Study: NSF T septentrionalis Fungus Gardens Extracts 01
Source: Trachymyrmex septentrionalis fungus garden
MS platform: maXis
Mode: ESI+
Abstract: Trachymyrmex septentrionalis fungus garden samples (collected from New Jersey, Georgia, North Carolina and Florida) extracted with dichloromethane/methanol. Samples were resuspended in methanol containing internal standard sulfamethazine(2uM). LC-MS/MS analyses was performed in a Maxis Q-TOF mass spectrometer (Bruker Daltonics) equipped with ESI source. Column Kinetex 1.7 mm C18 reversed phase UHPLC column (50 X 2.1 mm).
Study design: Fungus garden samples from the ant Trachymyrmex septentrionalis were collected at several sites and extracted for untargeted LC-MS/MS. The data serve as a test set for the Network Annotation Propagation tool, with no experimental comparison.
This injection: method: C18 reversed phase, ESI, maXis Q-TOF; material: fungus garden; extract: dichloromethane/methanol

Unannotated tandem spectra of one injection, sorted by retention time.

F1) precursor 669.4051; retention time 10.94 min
(650.572 1000),(565.349 698),(651.574 482),(591.356 372),(465.223 363),(652.574 335),(353.097 312),(439.203 312),(669.406 311),(479.232 298),(480.404 265),(498.418 236),(453.227 232),(330.262 218),(543.269 216),(327.071 214),(499.418 204),(454.214 166),(592.361 156),(481.244 151),(312.252 138),(481.420 126),(356.356 123),(358.253 123),(566.344 121),(308.293 114),(313.260 106),(567.345 106)

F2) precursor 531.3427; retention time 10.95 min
(432.237 1000),(404.247 551),(433.244 290),(434.228 146),(405.247 87),(364.355 70),(407.236 66),(529.451 57),(405.291 47),(431.260 42),(528.492 42),(435.235 40),(250.139 38),(413.375 38),(406.249 38),(479.410 38),(422.446 37),(514.446 37),(365.350 37),(459.446 37),(372.276 36),(472.025 35),(191.041 33),(441.662 31),(429.407 29),(299.214 28),(512.487 26),(460.489 25)

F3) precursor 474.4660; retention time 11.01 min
(474.462 1000),(442.372 229),(276.139 175),(277.246 169),(254.190 159),(259.244 150),(322.257 146),(398.384 145),(457.352 141),(292.306 136),(376.354 132),(439.259 125),(308.295 123),(375.376 123),(472.450 120),(292.953 113),(377.281 111),(224.198 109),(332.294 104),(279.084 102),(323.318 102),(376.937 101),(251.040 99),(294.268 99),(472.386 97),(279.053 95),(472.485 93),(313.285 90)

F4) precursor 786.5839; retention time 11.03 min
(786.588 1000),(784.575 374),(783.578 210),(184.069 186),(489.356 67),(317.207 65),(675.466 51),(505.384 50),(491.361 50),(529.361 48),(309.273 48),(185.107 47),(217.158 45),(392.201 44),(227.266 42),(331.225 41),(281.113 40),(368.204 39),(390.253 38),(305.204 37),(509.406 37),(185.077 36),(217.099 36),(205.079 36),(209.116 36),(245.145 36),(246.146 36),(297.089 34)

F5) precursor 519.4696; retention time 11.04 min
(519.471 1000),(516.426 117),(502.463 114),(516.471 84),(214.012 74),(269.239 67),(460.482 64),(242.165 62),(377.183 61),(249.043 59),(412.315 59),(459.404 59),(500.451 59),(207.153 59),(362.343 59),(503.457 58),(313.239 57),(337.350 54),(345.343 49),(243.097 49),(229.046 44),(436.391 44),(301.054 43),(378.323 43),(438.326 43),(503.313 40),(481.479 38),(502.393 37)

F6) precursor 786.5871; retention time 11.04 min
(786.583 1000),(784.580 441),(184.073 307),(783.573 226),(336.142 70),(283.276 60),(527.326 59),(560.313 54),(611.453 51),(205.087 48),(675.458 48),(784.714 46),(784.111 45),(191.138 43),(697.437 41),(601.525 40),(277.217 40),(244.134 39),(575.513 39),(722.635 39),(754.547 39),(353.157 39),(628.436 39),(291.273 38),(310.274 36),(672.436 35),(319.234 34),(215.043 33)

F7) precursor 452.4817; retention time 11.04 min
(452.481 1000),(450.406 89),(298.312 75),(180.028 70),(411.366 64),(231.121 53),(284.292 52),(343.996 52),(434.471 52),(227.087 47),(270.228 47),(399.338 44),(373.274 40),(324.319 39),(368.374 39),(450.274 38),(240.267 32),(391.017 23),(220.209 21)

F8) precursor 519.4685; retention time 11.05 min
(517.449 1000),(189.167 463),(516.428 453),(404.420 426),(306.136 405),(501.443 405),(289.167 395),(227.176 374),(451.393 374),(181.105 358),(474.471 352),(517.509 331),(301.288 300),(499.412 274),(212.074 205),(437.438 200)

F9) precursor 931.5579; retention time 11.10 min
(653.262 1000),(929.678 947),(899.549 384),(900.542 344),(621.239 306),(593.257 282),(654.266 239),(653.178 238),(615.525 215),(517.234 212),(622.241 197),(626.267 175),(566.242 170),(625.274 170),(929.788 159),(623.244 154),(913.499 144),(594.171 133),(599.519 133),(639.288 131),(649.185 131),(521.411 127),(691.273 118),(594.240 117),(600.495 113),(186.134 112),(357.065 112),(813.561 112)

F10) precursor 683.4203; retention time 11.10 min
(683.418 1000),(209.191 386),(681.531 325),(558.282 291),(557.281 268),(597.946 239),(579.356 232),(453.209 222),(454.220 220),(314.285 219),(207.098 215),(327.072 190),(296.133 186),(240.131 169),(278.250 167),(239.051 161),(564.503 159),(662.608 156),(398.387 152),(580.362 152),(479.225 150),(564.156 144),(606.391 142),(303.104 135),(604.437 128),(170.996 125),(262.210 125),(371.252 125)

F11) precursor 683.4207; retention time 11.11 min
(683.421 1000),(681.526 662),(605.370 505),(479.234 499),(353.095 441),(453.219 433),(431.140 404),(558.283 377),(557.284 367),(454.216 302),(217.198 269),(261.219 242),(219.209 240),(217.114 234),(550.143 222),(580.357 219),(662.627 219),(480.241 213),(579.352 211),(396.343 192),(327.078 190),(241.142 188),(212.003 186),(278.248 186),(354.097 186),(564.148 186),(454.247 180),(209.207 178)

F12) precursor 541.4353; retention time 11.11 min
(541.440 1000),(401.280 904),(299.315 222),(279.159 200),(185.179 194),(261.124 182),(382.129 180),(419.284 170),(402.286 160),(196.203 150),(173.096 144),(307.140 142),(259.159 138),(216.092 134),(527.488 132),(282.284 130),(539.442 128),(214.136 126),(482.430 122),(266.287 116),(405.214 112),(239.172 106),(509.410 106),(507.261 104),(539.342 104),(456.410 100),(280.134 90),(262.126 86)

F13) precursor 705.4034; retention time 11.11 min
(705.406 1000),(685.436 89),(309.282 48),(285.018 41),(703.517 41),(395.255 40),(702.537 40),(401.311 38),(362.351 38),(355.086 35),(327.106 33),(361.024 33),(396.163 33),(217.161 32),(239.180 32),(434.298 32),(185.129 31),(272.112 31),(581.362 31),(355.161 31),(687.427 31),(191.143 30),(300.162 29),(645.453 29),(262.226 29),(701.049 29),(428.273 28),(701.560 28)

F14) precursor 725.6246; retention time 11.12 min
(723.508 1000),(683.423 737),(209.187 727),(237.220 586),(417.366 487),(379.321 417),(722.619 385),(339.333 372),(197.134 336),(195.101 330),(539.449 330),(688.611 324),(244.122 320),(249.135 317),(205.196 311),(269.201 308),(321.242 298),(721.542 298),(201.170 295),(233.146 285),(706.504 279),(247.204 276),(351.251 269),(311.195 253),(283.238 250),(316.076 250),(361.328 244),(310.233 240)

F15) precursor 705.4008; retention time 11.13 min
(705.404 1000),(684.425 63),(703.551 60),(685.417 43),(456.256 36),(703.410 32),(703.497 31),(449.133 29),(246.068 28),(420.311 28),(191.141 28),(445.117 28),(199.143 27),(558.293 26),(581.373 26),(427.169 26),(215.090 26),(701.545 25),(420.113 25),(480.241 24),(397.337 24),(343.180 24),(591.374 23),(227.045 23),(702.556 22),(205.111 22),(287.140 22),(298.268 22)

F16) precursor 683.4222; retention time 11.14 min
(384.321 1000),(259.237 343),(327.078 299),(683.423 295),(353.103 238),(479.232 221),(557.283 215),(579.359 186),(453.215 159),(454.221 150),(385.330 137),(663.608 134),(637.449 129),(558.284 112),(664.620 103),(595.391 100),(636.449 85),(605.380 82),(278.264 77),(257.234 77),(287.208 76),(308.304 76),(199.140 69),(431.138 66),(432.145 66),(297.256 64),(339.271 64),(375.255 64)

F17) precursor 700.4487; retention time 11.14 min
(683.425 1000),(557.281 492),(684.422 467),(605.382 195),(579.353 185),(558.290 172),(453.223 164),(431.138 128),(685.430 122),(479.239 115),(353.095 94),(559.292 93),(432.143 84),(384.321 82),(698.362 78),(327.071 72),(580.379 72),(434.277 66),(191.147 64),(322.164 64),(697.424 58),(223.069 57),(462.283 57),(243.098 56),(454.221 55),(175.155 54),(684.483 53),(304.157 52)

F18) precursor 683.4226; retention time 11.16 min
(683.422 1000),(579.360 733),(557.285 727),(384.326 700),(353.093 516),(453.224 452),(479.230 448),(385.326 385),(595.367 336),(558.287 328),(636.452 316),(278.245 294),(431.139 265),(468.406 253),(259.239 248),(480.241 216),(638.447 207),(454.219 199),(238.034 194),(327.081 182),(226.010 175),(613.513 168),(514.299 163),(405.322 160),(664.605 160),(179.105 158),(364.366 158),(336.043 156)

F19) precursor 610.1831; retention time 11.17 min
(355.068 1000),(299.061 513),(239.095 456),(285.009 430),(356.070 375),(357.068 265),(418.993 258),(400.983 235),(266.999 192),(221.084 178),(281.051 132),(240.095 130),(344.975 125),(300.063 118),(415.036 112),(373.083 104),(310.311 98),(419.994 95),(416.035 90),(303.020 77),(268.976 76),(286.010 65),(222.084 65),(283.047 63),(301.060 63),(360.038 60),(326.969 55),(225.045 53)

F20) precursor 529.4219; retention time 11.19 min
(497.391 1000),(529.423 776),(498.399 266),(527.423 101),(497.351 80),(312.330 69),(461.428 68),(486.452 65),(377.315 63),(527.468 61),(483.211 59),(447.320 58),(311.315 56),(259.078 55),(486.365 55),(276.233 53),(418.468 53),(499.415 51),(527.285 51),(512.429 46),(526.434 44),(508.331 42),(290.179 40),(509.400 40),(513.437 39),(274.171 37),(218.187 37),(415.240 37)

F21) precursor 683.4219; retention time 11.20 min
(479.233 1000),(683.422 810),(579.358 644),(453.218 605),(327.076 525),(605.379 498),(557.282 425),(353.090 287),(580.372 221),(606.368 219),(681.545 196),(480.239 171),(648.602 142),(314.268 124),(354.090 124),(260.222 119),(454.214 112),(431.140 109),(341.204 107),(328.073 102),(667.602 102),(558.283 101),(434.295 100),(253.064 99),(191.179 98),(613.511 96),(666.605 96),(664.622 95)

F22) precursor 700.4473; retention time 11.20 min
(683.419 1000),(605.376 831),(579.357 698),(557.278 587),(684.424 498),(453.220 405),(580.355 360),(479.235 311),(685.423 250),(327.078 238),(480.238 174),(431.138 137),(286.148 129),(353.093 124),(304.156 120),(350.159 116),(558.284 114),(322.165 83),(559.287 75),(605.301 74),(606.388 74),(608.375 73),(581.365 72),(309.170 63),(607.383 62),(263.121 60),(354.099 58),(416.280 56)

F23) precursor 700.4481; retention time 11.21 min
(683.420 1000),(579.359 541),(605.375 398),(684.425 370),(557.282 305),(479.235 261),(606.379 182),(453.219 182),(580.358 159),(322.164 129),(685.427 128),(327.078 115),(350.162 103),(434.293 95),(480.237 75),(286.142 63),(558.286 56),(454.221 55),(353.090 55),(282.282 44),(431.144 37),(261.184 37),(328.084 35),(462.276 33),(283.271 33),(698.566 31),(219.178 30),(331.278 28)

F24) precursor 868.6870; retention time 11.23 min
(307.263 1000),(593.273 556),(308.265 272),(592.262 190),(594.276 162),(309.267 46),(595.276 23),(533.258 21)

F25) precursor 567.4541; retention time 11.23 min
(231.077 1000),(175.016 599),(233.092 142),(282.280 136),(180.151 130),(239.105 115),(222.116 109),(177.024 100),(534.327 100),(237.164 95),(525.436 95),(528.439 95),(250.096 89),(565.450 88),(232.086 85),(550.365 85),(249.083 80),(419.134 80),(320.203 78),(393.404 77),(247.233 75),(515.467 72),(223.102 71),(549.440 71),(308.229 66),(355.065 66),(547.358 64),(529.533 55)

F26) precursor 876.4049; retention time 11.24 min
(873.639 1000),(874.648 515),(266.914 180),(340.932 159),(594.277 151),(593.268 146),(213.018 124),(873.576 113),(872.594 68),(595.284 57),(215.018 56),(267.917 43),(533.136 40),(592.271 38),(534.257 38),(182.052 37),(579.258 36),(820.619 33),(872.673 32),(874.475 32),(575.401 30),(597.268 28),(353.101 27),(525.397 26),(449.325 25),(170.968 24),(181.040 23),(181.072 23)

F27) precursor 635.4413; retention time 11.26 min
(635.441 1000),(243.136 91),(362.335 76),(621.418 67),(633.493 67),(573.508 54),(633.601 52),(261.190 48),(336.327 47),(620.416 46),(294.249 43),(242.288 42),(430.375 42),(578.469 42),(531.365 39),(471.328 37),(633.416 37),(371.134 36),(633.570 36),(579.402 35),(351.348 35),(175.155 34),(389.201 34),(579.363 34),(267.115 33),(615.366 33),(368.351 33),(391.337 32)

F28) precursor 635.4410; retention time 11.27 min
(635.442 1000),(620.422 80),(243.135 80),(622.420 59),(301.211 30),(633.468 30),(336.332 28),(415.494 27),(189.164 26),(600.481 25),(633.571 24),(592.404 23),(621.424 23),(254.249 23),(554.428 22),(257.238 22),(311.271 22),(620.372 22),(232.180 21),(297.131 20),(299.197 20),(195.096 20),(559.343 20),(187.150 20),(632.391 19),(239.089 19),(355.138 19),(324.228 18)

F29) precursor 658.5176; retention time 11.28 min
(655.550 1000),(658.513 909),(377.289 776),(281.191 730),(638.536 502),(221.155 490),(392.310 486),(225.129 481),(656.566 469),(307.275 407),(488.382 407),(303.138 390),(379.288 382),(654.555 353),(226.135 344),(364.364 311),(227.195 307),(395.357 303),(356.293 299),(294.286 295),(656.432 295),(379.207 290),(543.429 290),(629.487 290),(209.139 282),(412.362 282),(628.499 282),(576.451 278)

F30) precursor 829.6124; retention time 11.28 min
(829.614 1000),(827.448 245),(650.606 220),(826.445 178),(308.264 105),(307.260 95),(632.589 68),(651.619 57),(262.249 33),(217.106 31),(827.634 30),(298.270 30),(280.265 29),(669.625 29),(370.368 21),(614.590 21),(233.226 21),(668.613 21),(798.560 21),(692.569 20),(387.295 20),(442.389 20),(229.209 19),(301.263 19),(316.290 19),(175.139 19),(263.241 18),(825.650 18)

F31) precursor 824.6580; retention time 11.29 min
(307.261 1000),(308.264 148),(820.627 66),(821.616 51),(822.637 43),(821.681 28),(199.145 27),(190.109 26),(308.298 26),(705.491 26),(395.356 25),(237.181 24),(175.143 23),(291.151 23),(543.396 23),(822.749 22),(564.418 21),(555.361 21),(778.638 20),(822.700 20),(317.222 20),(490.386 20)

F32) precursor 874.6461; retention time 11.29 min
(874.641 1000),(593.272 424),(594.289 189),(592.271 159),(872.564 158),(533.254 142),(871.575 103),(871.623 79),(170.969 72),(308.259 72),(871.672 69),(534.259 63),(595.279 62),(404.252 58),(553.268 53),(831.578 51),(396.367 50),(872.684 47),(872.631 44),(211.108 43),(308.283 43),(181.040 42),(307.278 42),(521.434 42),(872.492 41),(832.585 41),(305.246 39),(319.222 39)

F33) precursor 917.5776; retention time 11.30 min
(917.575 1000),(639.281 815),(885.554 545),(641.291 458),(579.256 433),(640.286 399),(607.254 344),(886.553 311),(608.258 169),(914.695 159),(887.555 146),(307.267 137),(565.243 113),(915.702 105),(580.266 105),(308.268 103),(642.294 99),(800.550 81),(913.692 77),(799.552 66),(552.267 63),(503.241 61),(309.278 60),(915.657 59),(888.546 56),(858.561 53),(581.273 52),(859.553 47)

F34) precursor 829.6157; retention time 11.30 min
(829.612 1000),(827.445 250),(826.439 235),(650.607 149),(308.271 67),(651.614 67),(307.261 50),(827.594 49),(280.261 46),(412.365 34),(827.706 30),(826.637 27),(201.201 27),(525.107 24),(352.288 23),(205.121 23),(211.148 23),(249.117 22),(782.575 22),(260.235 21),(236.057 20),(693.509 19),(235.172 19),(262.257 19),(367.254 19),(489.351 19),(531.359 19),(207.208 19)

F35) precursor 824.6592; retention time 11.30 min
(307.261 1000),(308.266 155),(351.297 63),(308.298 51),(260.247 46),(821.638 46),(820.612 40),(215.175 37),(389.292 36),(587.384 34),(275.123 33),(346.343 32),(820.523 32),(822.551 32),(223.171 31),(693.500 31),(371.222 30),(766.582 30),(493.394 29),(308.342 28),(271.034 27),(296.184 27),(507.331 27),(593.408 27),(569.486 26),(177.164 26),(242.281 26),(399.160 26)

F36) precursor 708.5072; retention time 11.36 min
(551.326 1000),(607.388 953),(495.264 605),(663.454 542),(552.339 400),(608.392 328),(496.276 183),(553.333 133),(610.402 121),(664.454 116),(663.516 104),(419.343 94),(597.484 91),(595.369 90),(537.430 86),(497.281 84),(453.210 83),(665.473 81),(328.283 80),(483.365 77),(609.387 77),(706.408 77),(706.561 77),(384.348 68),(334.248 66),(599.514 57),(647.407 57),(603.188 51)

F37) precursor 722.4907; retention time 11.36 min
(551.325 1000),(495.262 666),(607.391 502),(685.442 489),(608.391 369),(552.334 281),(720.420 230),(719.419 221),(663.457 169),(496.262 120),(664.461 85),(665.470 60),(497.262 53),(439.206 51),(686.434 50),(440.212 45),(553.330 44),(609.397 43),(664.576 41),(225.179 40),(489.402 40),(441.221 39),(505.225 37),(720.606 36),(277.242 35),(221.218 34),(266.156 34),(606.390 34)

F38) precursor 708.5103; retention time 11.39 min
(551.331 1000),(607.392 882),(495.263 548),(552.334 421),(608.393 393),(663.449 250),(496.267 241),(664.466 115),(665.470 91),(439.204 75),(609.408 64),(497.274 57),(495.574 49),(687.460 49),(706.503 44),(411.378 43),(275.199 42),(706.623 40),(605.496 34),(432.237 33),(243.208 30),(193.081 30),(211.161 30),(600.579 29),(658.612 29),(290.210 28),(415.219 27),(232.776 27)

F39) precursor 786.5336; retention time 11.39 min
(551.328 1000),(608.387 862),(607.387 797),(552.331 784),(495.264 515),(663.461 510),(184.072 347),(208.984 261),(784.567 259),(308.269 215),(609.393 203),(209.150 184),(496.270 176),(662.571 167),(397.387 157),(495.393 155),(558.335 155),(319.220 144),(664.450 142),(242.062 140),(431.317 138),(742.591 138),(439.202 136),(173.098 134),(369.231 134),(287.202 132),(663.730 132),(381.228 123)

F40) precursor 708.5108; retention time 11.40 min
(551.330 1000),(607.389 564),(495.269 457),(552.326 409),(608.394 395),(663.454 326),(496.265 148),(579.350 120),(706.594 113),(553.332 86),(687.458 75),(453.212 71),(705.493 69),(221.114 64),(706.515 63),(392.216 62),(664.470 60),(365.212 59),(673.495 59),(365.360 56),(580.377 56),(608.630 56),(215.175 54),(497.275 54),(637.141 51),(255.206 49),(262.142 46),(706.979 46)

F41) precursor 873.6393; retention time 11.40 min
(873.640 1000),(593.270 159),(309.279 129),(592.261 105),(244.217 79),(871.587 76),(594.283 67),(195.124 59),(440.374 59),(213.118 54),(871.662 47),(597.266 47),(870.690 45),(203.183 44),(310.305 44),(220.189 42),(183.084 42),(608.540 41),(533.255 39),(534.157 39),(596.244 38),(566.243 38),(439.357 36),(597.483 35),(212.110 35),(233.175 35),(309.123 34),(655.493 33)

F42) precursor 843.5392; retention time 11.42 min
(565.245 1000),(503.244 284),(566.253 173),(504.248 133),(567.250 80),(521.255 48),(522.261 42),(841.655 36),(181.096 29),(840.462 28),(505.238 28),(841.472 28),(840.632 25),(283.259 24),(288.194 24),(765.650 23),(552.197 23),(841.613 23),(186.121 22),(311.296 21)

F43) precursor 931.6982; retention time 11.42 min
(931.700 1000),(929.666 268),(843.604 224),(805.603 222),(806.598 192),(927.656 129),(913.683 121),(599.496 113),(483.337 111),(929.570 106),(655.253 92),(651.279 86),(600.515 81),(652.466 81),(710.476 80),(597.502 76),(335.272 75),(914.682 74),(636.467 73),(511.206 69),(503.395 67),(762.592 65),(463.354 64),(596.312 63),(323.079 62),(574.353 61),(769.627 60),(792.593 60)

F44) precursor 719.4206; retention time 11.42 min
(719.422 1000),(551.328 171),(495.266 138),(459.320 112),(717.549 100),(467.228 62),(663.470 53),(345.197 50),(290.211 47),(292.191 46),(380.312 44),(558.283 44),(431.137 40),(457.261 39),(535.101 39),(259.161 38),(259.246 38),(267.209 38),(716.414 38),(690.563 37),(579.351 36),(715.581 36),(319.217 35),(549.308 35),(201.103 33),(620.402 33),(662.560 33),(670.227 33)

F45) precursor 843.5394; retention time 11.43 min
(565.242 1000),(503.242 513),(566.252 401),(504.245 152),(567.250 111),(521.253 109),(841.639 94),(843.543 79),(522.252 56),(564.233 44),(840.655 31),(360.178 29),(424.353 29),(491.208 28),(268.207 25),(824.450 23),(203.086 22),(575.520 22),(306.165 21),(519.218 21),(245.122 21),(573.401 21),(673.541 20),(316.283 20)

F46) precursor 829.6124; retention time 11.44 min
(829.613 1000),(827.435 570),(826.441 494),(355.062 104),(221.085 74),(308.270 68),(827.616 66),(305.249 60),(373.082 58),(582.457 52),(603.634 52),(763.603 50),(529.382 50),(548.521 48),(674.497 46),(294.206 46),(527.372 46),(213.112 45),(185.136 45),(632.832 44),(299.068 43),(291.158 43),(547.390 43),(453.343 42),(475.470 41),(717.501 40),(356.060 39),(307.264 38)

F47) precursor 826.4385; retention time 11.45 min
(826.438 1000),(309.277 216),(305.244 135),(308.262 125),(307.262 97),(823.486 64),(351.312 59),(411.363 59),(796.393 57),(743.633 56),(227.181 53),(697.419 50),(311.292 47),(652.448 45),(266.250 44),(641.505 42),(245.222 41),(555.008 41),(706.502 41),(759.540 41),(261.224 39),(824.426 39),(554.005 39),(577.508 38),(707.534 37),(788.605 37),(562.405 36),(397.220 36)

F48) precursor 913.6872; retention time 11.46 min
(913.686 1000),(639.287 438),(911.686 235),(637.266 211),(317.210 167),(885.554 166),(309.278 166),(577.247 156),(799.557 155),(591.261 117),(910.577 89),(638.270 88),(910.705 83),(633.465 80),(580.273 74),(855.537 66),(885.675 62),(908.674 62),(293.158 61),(259.210 59),(636.285 59),(575.253 56),(909.722 55),(592.275 55),(635.300 55),(635.446 54),(673.257 54),(578.245 50)

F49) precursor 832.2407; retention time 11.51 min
(355.069 1000),(299.060 519),(829.612 439),(239.095 417),(356.067 344),(829.452 326),(429.090 242),(281.050 233),(830.609 209),(415.033 204),(830.459 196),(828.453 183),(225.044 178),(357.068 141),(221.087 134),(285.011 112),(359.025 112),(416.040 106),(431.089 93),(373.086 83),(226.041 72),(255.233 69),(503.110 68),(417.030 60),(489.066 60),(240.100 56),(361.023 55),(360.029 53)

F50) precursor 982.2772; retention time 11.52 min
(415.033 1000),(355.072 990),(359.030 965),(239.095 658),(299.055 506),(430.091 502),(241.094 456),(300.062 412),(283.259 395),(429.088 362),(979.714 349),(308.261 332),(221.088 290),(302.079 286),(301.053 284),(979.774 284),(503.106 271),(356.072 261),(344.991 256),(371.108 248),(283.055 246),(281.050 233),(373.075 233),(505.131 231),(222.091 229),(431.078 223),(567.062 214),(226.046 210)

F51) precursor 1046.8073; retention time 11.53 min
(307.262 1000),(309.277 925),(308.266 328),(310.279 127),(441.373 122),(335.296 98),(245.225 82),(311.284 80),(986.529 80),(542.438 72),(985.737 71),(731.448 68),(231.119 66),(238.145 66),(225.164 65),(311.231 64),(1044.746 63),(189.159 54),(681.484 54),(988.696 54),(434.174 53),(263.236 53),(530.364 52),(1044.679 52),(291.262 49),(265.257 48),(472.221 43),(483.374 43)
